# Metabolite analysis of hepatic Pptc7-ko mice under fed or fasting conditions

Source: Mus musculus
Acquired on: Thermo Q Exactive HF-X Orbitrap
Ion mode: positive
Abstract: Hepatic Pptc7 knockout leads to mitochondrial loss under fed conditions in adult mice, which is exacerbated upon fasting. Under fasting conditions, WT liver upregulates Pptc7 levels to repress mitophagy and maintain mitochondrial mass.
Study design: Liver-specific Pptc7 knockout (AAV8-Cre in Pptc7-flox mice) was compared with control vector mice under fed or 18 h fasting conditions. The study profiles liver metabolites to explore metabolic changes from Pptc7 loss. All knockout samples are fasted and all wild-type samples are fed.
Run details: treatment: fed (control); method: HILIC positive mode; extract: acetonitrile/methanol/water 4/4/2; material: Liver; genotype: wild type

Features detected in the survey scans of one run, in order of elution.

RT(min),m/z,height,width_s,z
7.47,836.5435,2.0e6,8,1
7.47,156.1132,2.0e6,3,-
7.47,812.5442,1.4e6,9,-
7.47,253.2385,7.9e5,3,-
7.47,115.0869,7.0e5,3,-
7.47,225.0294,6.8e5,18,-
7.47,701.4099,6.8e5,14,1
7.47,234.1964,6.3e5,4,-
7.47,180.1495,5.8e5,3,-
7.47,382.2950,5.8e5,6,-
7.47,720.5531,5.8e5,2,-
7.47,216.1206,5.3e5,4,-
7.47,704.5221,5.3e5,2,-
7.47,370.2950,5.2e5,12,-
7.47,728.5219,5.2e5,6,1
7.47,158.9723,5.2e5,14,-
7.47,184.0030,4.9e5,20,-
7.47,172.0943,4.8e5,3,-
7.47,720.5902,3.8e5,2,-
7.47,502.2786,3.8e5,4,-
7.47,814.5505,3.7e5,8,-
7.47,834.5279,3.6e5,8,-
7.47,772.5224,3.5e5,2,-
7.47,204.0165,2.6e5,4,-
7.47,463.3277,2.6e5,2,-
7.47,396.3109,2.3e5,6,-
7.47,151.1230,2.3e5,4,-
7.48,206.0774,1.4e6,37,-
7.48,706.5378,1.4e6,4,1
7.48,166.0513,9.3e5,39,1
7.48,170.1288,8.3e5,6,-
7.48,858.5225,3.2e5,6,-
7.48,208.0750,2.2e5,21,-
7.49,200.9966,2.3e6,16,1
7.49,140.0018,2.1e6,39,-
7.49,241.0255,6.7e5,14,-
7.49,185.0214,5.0e5,35,-
7.49,124.0243,3.2e5,37,-
7.50,281.9519,1.6e6,14,-
7.50,247.0039,1.6e6,16,-
